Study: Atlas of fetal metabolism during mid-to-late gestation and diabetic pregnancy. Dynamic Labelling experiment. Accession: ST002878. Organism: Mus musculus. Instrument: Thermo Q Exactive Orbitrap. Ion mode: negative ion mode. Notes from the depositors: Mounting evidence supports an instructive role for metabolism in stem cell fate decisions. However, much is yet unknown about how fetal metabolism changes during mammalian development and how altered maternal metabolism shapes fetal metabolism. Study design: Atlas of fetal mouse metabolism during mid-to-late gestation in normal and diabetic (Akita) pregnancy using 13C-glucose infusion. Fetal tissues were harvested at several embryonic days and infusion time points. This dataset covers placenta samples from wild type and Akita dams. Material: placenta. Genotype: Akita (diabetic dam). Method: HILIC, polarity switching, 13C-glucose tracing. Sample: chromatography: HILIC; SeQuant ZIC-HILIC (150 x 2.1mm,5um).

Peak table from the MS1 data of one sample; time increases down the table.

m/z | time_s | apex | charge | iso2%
202.0721 | 1420 | 1.6e4 | - | -
134.0708 | 1420 | 1.5e4 | - | -
136.9899 | 1420 | 1.4e4 | - | -
138.0294 | 1420 | 1.3e4 | - | -
156.0553 | 1420 | 1.3e4 | - | -
224.0919 | 1420 | 1.2e4 | - | -
450.8622 | 1420 | 9.1e3 | - | -
96.9586 | 1424 | 1.5e4 | - | -
690.2727 | 1424 | 1.2e4 | - | -
138.0545 | 1424 | 1.1e4 | - | -
111.0073 | 1424 | 1.1e4 | - | -
200.0926 | 1427 | 1.6e4 | - | -
223.1077 | 1427 | 1.1e4 | - | -
522.8039 | 1427 | 1.0e4 | - | -
140.0450 | 1427 | 9.4e3 | - | -
306.9714 | 1431 | 2.4e4 | - | -
403.0284 | 1431 | 2.3e4 | - | -
405.0287 | 1431 | 1.5e4 | - | -
241.0709 | 1434 | 1.1e4 | - | -
132.9279 | 1434 | 1.1e4 | - | -
298.1551 | 1434 | 9.6e3 | - | -
94.9823 | 1437 | 1.4e4 | - | -
116.9194 | 1437 | 1.3e4 | - | -
327.1790 | 1437 | 1.2e4 | - | -
235.1329 | 1437 | 1.0e4 | - | -
139.0750 | 1437 | 8.8e3 | - | -
281.1495 | 1441 | 1.0e4 | - | -
151.0749 | 1441 | 9.7e3 | - | -
230.9851 | 1441 | 9.0e3 | - | -
197.1533 | 1441 | 9.0e3 | - | -
404.8706 | 1441 | 8.5e3 | - | -
71.0124 | 1441 | 8.4e3 | - | -
166.0602 | 1444 | 1.9e4 | - | -
257.2383 | 1444 | 1.1e4 | - | -
115.0287 | 1444 | 1.0e4 | - | -
186.0770 | 1448 | 2.5e4 | - | -
116.0239 | 1448 | 2.4e4 | - | -
172.0612 | 1448 | 2.3e4 | - | -
190.0720 | 1448 | 1.3e4 | - | -
184.0611 | 1448 | 1.3e4 | - | -
212.0925 | 1448 | 1.2e4 | - | -
152.0450 | 1448 | 9.6e3 | - | -
796.2364 | 1455 | 1.1e4 | - | -
282.2510 | 1458 | 1.3e4 | - | -
123.0437 | 1458 | 9.7e3 | - | -
210.1122 | 1461 | 1.3e4 | - | -
124.0389 | 1472 | 1.0e4 | - | -
221.1170 | 1472 | 9.4e3 | - | -
225.0758 | 1475 | 8.0e3 | - | -
82.0396 | 1478 | 4.6e4 | - | -
93.0080 | 1478 | 1.8e4 | - | -
96.0552 | 1478 | 1.6e4 | - | -
108.0197 | 1478 | 1.5e4 | - | -
134.0709 | 1478 | 1.4e4 | - | -
111.0549 | 1478 | 1.4e4 | - | -
216.0877 | 1478 | 1.3e4 | - | -
110.0426 | 1478 | 1.1e4 | - | -
743.2546 | 1478 | 1.1e4 | - | -
404.8705 | 1482 | 1.4e4 | - | -
614.7981 | 1482 | 1.2e4 | - | -
230.9850 | 1482 | 1.1e4 | - | -
253.9052 | 1482 | 9.4e3 | - | -
201.1119 | 1482 | 9.1e3 | - | -
150.0003 | 1482 | 8.6e3 | - | -
342.9110 | 1485 | 1.4e4 | - | -
94.9822 | 1485 | 1.3e4 | - | -
305.9185 | 1485 | 1.3e4 | - | -
235.1328 | 1485 | 9.4e3 | - | -
94.0283 | 1489 | 1.4e4 | - | -
580.3097 | 1489 | 1.3e4 | - | -
187.1325 | 1489 | 1.1e4 | - | -
331.8923 | 1489 | 9.1e3 | - | -
181.0856 | 1489 | 8.7e3 | - | -
122.9707 | 1492 | 1.5e4 | - | -
269.9452 | 1492 | 1.4e4 | - | -
155.0892 | 1492 | 1.3e4 | - | -
223.1076 | 1492 | 1.0e4 | - | -
122.0314 | 1492 | 1.0e4 | - | -
215.1639 | 1492 | 7.7e3 | - | -
94.9822 | 1495 | 1.3e4 | - | -
266.1502 | 1495 | 9.9e3 | - | -
162.9521 | 1499 | 1.9e4 | - | -
108.0195 | 1499 | 1.1e4 | - | -
132.9278 | 1499 | 7.6e3 | - | -
102.9884 | 1503 | 1.2e4 | - | -
108.0440 | 1503 | 1.0e4 | - | -
116.9193 | 1503 | 9.5e3 | - | -
147.9613 | 1503 | 9.1e3 | - | -
139.0498 | 1506 | 1.1e4 | - | -
96.9681 | 1506 | 8.0e3 | - | -
666.2777 | 1513 | 1.5e4 | - | -
633.7921 | 1513 | 1.2e4 | - | -
334.8740 | 1513 | 1.1e4 | - | -
270.9782 | 1513 | 1.0e4 | - | -
155.0336 | 1513 | 1.0e4 | - | -
207.1378 | 1513 | 9.5e3 | - | -
719.2595 | 1516 | 1.2e4 | - | -
351.1912 | 1520 | 1.1e4 | - | -
375.8675 | 1520 | 1.1e4 | - | -
126.0546 | 1520 | 1.0e4 | - | -
197.0808 | 1520 | 9.6e3 | - | -
792.7375 | 1520 | 9.6e3 | - | -
381.0253 | 1520 | 8.3e3 | - | -
162.9529 | 1523 | 1.7e4 | - | -
802.7348 | 1523 | 1.4e4 | - | -
693.7591 | 1523 | 1.2e4 | - | -
735.8657 | 1523 | 1.0e4 | - | -
228.9420 | 1527 | 2.2e4 | - | -
950.6818 | 1527 | 1.9e4 | - | -
348.8867 | 1527 | 1.5e4 | - | -
772.2412 | 1527 | 1.0e4 | - | -
114.9566 | 1527 | 9.9e3 | - | -
130.0940 | 1527 | 9.4e3 | - | -
298.1551 | 1527 | 9.3e3 | - | -
248.9723 | 1530 | 1.3e4 | - | -
163.9927 | 1530 | 1.1e4 | - | -
852.7057 | 1530 | 9.8e3 | - | -
162.9517 | 1533 | 1.9e4 | - | -
614.7985 | 1533 | 1.1e4 | - | -
241.0709 | 1537 | 9.7e3 | - | -
172.0609 | 1537 | 9.5e3 | - | -
108.0440 | 1537 | 9.2e3 | - | -
228.9188 | 1540 | 2.1e4 | - | -
305.9184 | 1540 | 1.3e4 | - | -
983.6673 | 1540 | 1.1e4 | - | -
154.0495 | 1540 | 8.1e3 | - | -
710.2687 | 1543 | 1.5e4 | - | -
123.0185 | 1543 | 9.3e3 | - | -
873.3745 | 1543 | 8.6e3 | - | -
746.7418 | 1547 | 1.2e4 | - | -
130.9911 | 1547 | 1.2e4 | - | -
145.0499 | 1550 | 2.6e4 | - | -
351.8885 | 1550 | 1.2e4 | - | -
484.8481 | 1550 | 9.9e3 | - | -
193.0492 | 1550 | 9.4e3 | - | -
158.0808 | 1550 | 8.9e3 | - | -
789.4006 | 1554 | 1.0e4 | - | -
404.8704 | 1557 | 1.0e4 | - | -
91.6374 | 1557 | 9.6e3 | - | -
163.0386 | 1557 | 8.4e3 | - | -
228.9420 | 1561 | 2.0e4 | - | -
796.2363 | 1561 | 1.2e4 | - | -
946.6608 | 1561 | 1.0e4 | - | -
121.0644 | 1564 | 9.6e3 | - | -
234.1569 | 1564 | 8.6e3 | - | -
505.8458 | 1564 | 8.2e3 | - | -
269.9452 | 1567 | 1.4e4 | - | -
816.2328 | 1567 | 1.1e4 | - | -
587.7948 | 1567 | 9.3e3 | - | -
690.2725 | 1571 | 1.4e4 | - | -
147.9613 | 1571 | 8.6e3 | - | -
270.9784 | 1577 | 9.2e3 | - | -
108.0201 | 1581 | 1.2e4 | - | -
181.0856 | 1581 | 9.1e3 | - | -
257.2383 | 1581 | 7.9e3 | - | -
334.8741 | 1584 | 7.7e3 | - | -
207.1378 | 1587 | 1.0e4 | - | -
122.9623 | 1591 | 1.1e4 | - | -
772.2414 | 1591 | 1.1e4 | - | -
88.0389 | 1591 | 7.9e3 | - | -
668.7620 | 1594 | 1.0e4 | - | -
120.9950 | 1594 | 7.7e3 | - | -
792.7363 | 1598 | 8.9e3 | - | -
183.0237 | 1601 | 8.3e3 | - | -
673.7626 | 1604 | 1.1e4 | - | -
130.0940 | 1604 | 9.0e3 | - | -
184.1078 | 1604 | 8.5e3 | - | -
694.7568 | 1604 | 8.4e3 | - | -
743.2543 | 1611 | 1.2e4 | - | -
179.0551 | 1611 | 9.5e3 | - | -
772.2412 | 1611 | 9.3e3 | - | -
139.0385 | 1611 | 8.8e3 | - | -
228.9189 | 1614 | 1.5e4 | - | -
739.2552 | 1614 | 8.5e3 | - | -
181.0857 | 1617 | 9.1e3 | - | -
197.0808 | 1617 | 7.7e3 | - | -
248.9722 | 1621 | 9.7e3 | - | -
224.0918 | 1621 | 8.0e3 | - | -
693.7593 | 1627 | 1.1e4 | - | -
162.9515 | 1631 | 9.4e3 | - | -
714.7510 | 1631 | 8.3e3 | - | -
587.7950 | 1634 | 1.2e4 | - | -
234.1570 | 1641 | 9.1e3 | - | -
313.1634 | 1641 | 7.1e3 | - | -
710.7443 | 1648 | 8.6e3 | - | -
641.7738 | 1654 | 9.0e3 | - | -
